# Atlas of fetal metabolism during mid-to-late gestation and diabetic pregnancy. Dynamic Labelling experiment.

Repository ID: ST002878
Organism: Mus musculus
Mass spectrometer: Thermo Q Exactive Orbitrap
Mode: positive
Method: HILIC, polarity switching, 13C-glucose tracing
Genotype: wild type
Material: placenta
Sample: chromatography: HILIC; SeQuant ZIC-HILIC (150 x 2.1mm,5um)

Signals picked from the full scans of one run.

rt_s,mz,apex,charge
1574,128.9372,1.3e4,-
1574,112.1253,4.7e3,-
1574,310.3095,3.3e3,-
1577,88.0760,8.8e4,-
1577,234.9288,9.9e3,-
1577,866.7234,4.6e3,-
1581,185.1531,3.5e3,-
1581,438.3769,3.2e3,-
1581,354.2091,3.2e3,-
1581,181.0966,3.0e3,-
1581,509.8478,2.5e3,-
1584,123.9641,3.3e3,-
1588,95.0857,8.0e4,-
1588,625.7839,9.9e3,-
1588,129.0703,4.3e3,-
1588,124.1121,3.8e3,-
1588,877.7440,3.5e3,-
1588,699.7935,3.1e3,-
1588,315.2521,2.2e3,-
1591,128.9488,7.6e4,-
1591,112.1081,2.9e4,-
1591,908.7450,3.6e3,-
1591,114.0932,3.4e3,-
1591,314.1781,3.1e3,-
1591,252.9964,2.8e3,-
1594,202.2158,9.4e3,-
1594,795.7356,3.9e3,-
1594,531.8298,3.4e3,-
1594,677.8111,2.9e3,-
1594,140.0684,2.9e3,-
1594,314.3043,2.4e3,-
1598,130.1587,6.0e4,-
1598,128.9317,5.8e3,-
1598,143.0809,3.8e3,-
1598,173.1360,3.7e3,-
1598,274.8894,3.5e3,-
1604,234.9292,1.2e4,-
1604,198.1847,3.5e3,-
1604,112.1293,2.8e3,-
1608,169.9793,4.6e3,-
1608,707.8085,3.8e3,-
1608,171.1004,3.4e3,-
1608,551.9682,2.6e3,-
1608,244.1322,2.6e3,-
1611,130.9573,8.6e4,-
1611,877.7455,4.4e3,-
1611,112.1244,4.2e3,-
1611,113.0960,3.8e3,-
1611,124.0755,3.7e3,-
1611,84.9635,3.6e3,-
1611,101.0711,3.6e3,-
1611,404.4333,3.5e3,-
1611,93.0700,3.5e3,-
1611,169.1329,3.4e3,-
1611,203.1828,2.9e3,-
1611,80.0246,2.4e3,-
1615,773.7531,4.5e3,-
1615,304.2988,4.5e3,-
1615,87.0444,3.4e3,-
1615,198.1117,3.0e3,-
1618,112.1082,3.3e4,-
1618,168.9379,6.7e3,-
1618,96.0787,4.4e3,-
1618,541.3973,4.0e3,-
1618,647.7805,3.8e3,-
1618,180.1015,3.7e3,-
1618,227.1999,3.0e3,-
1621,155.0697,4.7e3,-
1621,239.0881,3.4e3,-
1621,156.1016,3.4e3,-
1621,84.9629,3.3e3,-
1625,95.0857,7.8e4,-
1625,718.7993,5.7e3,-
1625,897.7544,4.3e3,-
1625,919.7375,3.7e3,-
1625,99.0805,3.0e3,-
1628,593.8040,4.5e3,-
1628,426.8674,2.8e3,-
1628,677.8099,2.7e3,-
1632,554.8122,4.7e3,-
1632,179.1062,2.7e3,-
1635,130.1586,7.3e4,-
1635,100.0758,4.1e4,1
1635,147.0801,4.9e3,-
1635,206.0243,4.6e3,-
1635,526.8810,4.4e3,-
1635,156.1377,4.1e3,-
1635,194.0975,3.1e3,-
1635,482.4026,2.5e3,-
1639,128.9736,6.7e3,-
1639,446.4250,3.7e3,-
1639,117.0700,3.4e3,-
1642,90.0916,4.0e4,-
1642,156.0764,3.8e3,-
1642,404.8849,3.2e3,-
1642,285.1797,2.9e3,-
1645,396.8469,4.6e3,-
1649,110.1044,3.7e3,-
1649,393.4425,3.2e3,-
1656,188.0264,3.9e3,-
1656,93.0700,3.4e3,-
1659,354.2088,3.8e3,-
